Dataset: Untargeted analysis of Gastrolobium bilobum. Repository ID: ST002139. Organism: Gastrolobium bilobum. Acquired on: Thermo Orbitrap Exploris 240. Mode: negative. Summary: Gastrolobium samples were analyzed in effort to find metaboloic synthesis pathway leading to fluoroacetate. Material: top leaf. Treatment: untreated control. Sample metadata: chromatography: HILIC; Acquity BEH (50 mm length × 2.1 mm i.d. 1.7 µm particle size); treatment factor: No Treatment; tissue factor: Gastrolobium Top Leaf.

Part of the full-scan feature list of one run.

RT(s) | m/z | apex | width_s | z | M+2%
43 | 546.0948 | 6.2e4 | 4 | - | -
43 | 176.0645 | 2.8e5 | 6 | - | -
43 | 91.0006 | 3.5e5 | 6 | - | -
43 | 233.0666 | 8.9e4 | 2 | - | -
43 | 448.1102 | 6.0e4 | 3 | - | -
43 | 364.0103 | 5.7e4 | 7 | - | -
43 | 385.1141 | 5.6e4 | 2 | - | -
44 | 499.1800 | 1.4e5 | 3 | - | -
44 | 296.0624 | 8.5e4 | 4 | - | -
44 | 147.0663 | 7.9e4 | 6 | - | -
44 | 418.0993 | 2.8e5 | 4 | - | -
44 | 449.1859 | 2.5e5 | 4 | - | -
44 | 311.0984 | 5.6e4 | 2 | - | -
44 | 188.0645 | 2.0e5 | 2 | - | -
44 | 421.1636 | 1.7e5 | 3 | - | -
44 | 263.0022 | 1.4e5 | 5 | - | -
44 | 339.8384 | 7.5e4 | 16 | - | -
44 | 244.0044 | 7.2e4 | 3 | - | -
44 | 304.0286 | 6.1e4 | 5 | - | -
44 | 269.9837 | 6.2e4 | 2 | - | -
44 | 286.9865 | 1.8e5 | 2 | - | -
44 | 389.1350 | 1.2e5 | 3 | 1 | -
44 | 276.9572 | 6.2e4 | 2 | - | -
44 | 303.9762 | 5.5e4 | 2 | - | -
44 | 272.0388 | 5.4e4 | 3 | - | -
44 | 355.1035 | 2.1e5 | 4 | - | -
44 | 212.0048 | 1.2e5 | 5 | - | -
44 | 225.0171 | 7.5e4 | 2 | - | -
45 | 250.0568 | 1.8e5 | 2 | - | -
45 | 209.0431 | 1.7e5 | 2 | - | -
45 | 301.0541 | 8.3e4 | 2 | - | -
45 | 244.9854 | 8.0e4 | 17 | - | -
45 | 197.9632 | 1.3e5 | 6 | - | -
45 | 314.0131 | 1.6e5 | 14 | - | -
45 | 252.0474 | 7.7e4 | 3 | - | -
45 | 260.0388 | 6.3e4 | 5 | - | -
45 | 419.1026 | 5.6e4 | 4 | - | -
45 | 181.0718 | 5.4e4 | 3 | - | -
45 | 162.0853 | 9.2e4 | 4 | - | -
45 | 213.8798 | 8.7e4 | 9 | - | -
45 | 257.8193 | 8.1e4 | 4 | - | -
45 | 253.0677 | 9.5e4 | 3 | - | -
46 | 255.8222 | 7.8e4 | 4 | - | -
46 | 164.8361 | 6.8e4 | 5 | - | -
46 | 169.8341 | 5.2e4 | 6 | - | -
46 | 131.0350 | 5.8e5 | 1 | - | -
46 | 187.8610 | 5.4e5 | 13 | 1 | 69
46 | 286.0180 | 1.0e5 | 13 | - | -
46 | 236.0412 | 5.3e4 | 3 | - | -
46 | 215.0925 | 1.9e5 | 3 | 1 | -
46 | 162.8391 | 1.7e5 | 10 | - | -
46 | 173.0455 | 1.7e5 | 3 | - | -
46 | 226.0721 | 7.5e4 | 4 | - | -
46 | 89.0244 | 2.8e5 | 2 | - | -
46 | 214.8800 | 3.2e5 | 13 | - | -
46 | 191.8552 | 7.1e4 | 10 | - | -
47 | 160.8420 | 1.7e5 | 11 | - | -
47 | 296.1364 | 1.3e5 | 4 | - | -
47 | 241.8990 | 8.5e4 | 6 | - | -
47 | 332.0625 | 5.4e4 | 2 | - | -
47 | 115.0401 | 1.6e5 | 9 | - | -
47 | 216.0125 | 1.0e5 | 3 | - | -
47 | 266.0895 | 1.0e5 | 2 | - | -
47 | 348.0338 | 1.1e5 | 7 | - | -
47 | 319.0822 | 9.8e4 | 5 | - | -
47 | 305.0515 | 5.6e4 | 2 | - | -
47 | 310.1158 | 3.0e5 | 7 | - | -
47 | 230.9600 | 1.6e5 | 2 | - | -
47 | 248.9604 | 6.0e4 | 3 | - | -
48 | 250.0945 | 8.6e4 | 3 | - | -
48 | 204.0855 | 6.8e4 | 7 | - | -
48 | 323.0620 | 1.6e5 | 3 | - | -
48 | 498.0243 | 1.5e5 | 7 | - | -
48 | 134.0404 | 6.3e4 | 1 | - | -
48 | 363.0808 | 1.4e5 | 5 | - | -
48 | 199.0224 | 6.4e4 | 3 | - | -
48 | 249.0436 | 4.0e5 | 7 | - | -
48 | 216.8769 | 1.2e5 | 7 | - | -
48 | 234.9727 | 7.9e4 | 2 | - | -
48 | 280.0464 | 6.7e4 | 7 | - | -
48 | 163.9288 | 5.2e4 | 2 | - | -
48 | 134.0539 | 7.9e4 | 1 | - | -
48 | 357.0981 | 7.7e4 | 4 | - | -
48 | 101.0244 | 1.6e5 | 3 | - | -
48 | 258.9159 | 1.5e5 | 9 | - | -
48 | 195.0511 | 8.2e4 | 3 | - | -
48 | 187.0193 | 5.4e4 | 2 | - | -
48 | 149.0456 | 1.8e5 | 3 | - | -
48 | 231.9779 | 5.6e4 | 7 | - | -
49 | 180.8997 | 1.2e5 | 7 | - | -
49 | 119.0350 | 8.0e4 | 3 | - | -
49 | 313.0352 | 5.7e4 | 2 | - | -
49 | 263.0385 | 1.4e5 | 3 | - | -
49 | 212.0412 | 1.0e5 | 2 | - | -
49 | 134.8947 | 1.0e5 | 10 | - | -
49 | 366.0935 | 7.0e4 | 4 | - | -
49 | 185.0221 | 1.0e5 | 2 | - | -
49 | 339.0664 | 1.8e5 | 4 | - | -
49 | 134.0404 | 7.0e4 | 2 | - | -
49 | 128.9596 | 1.6e5 | 20 | - | -
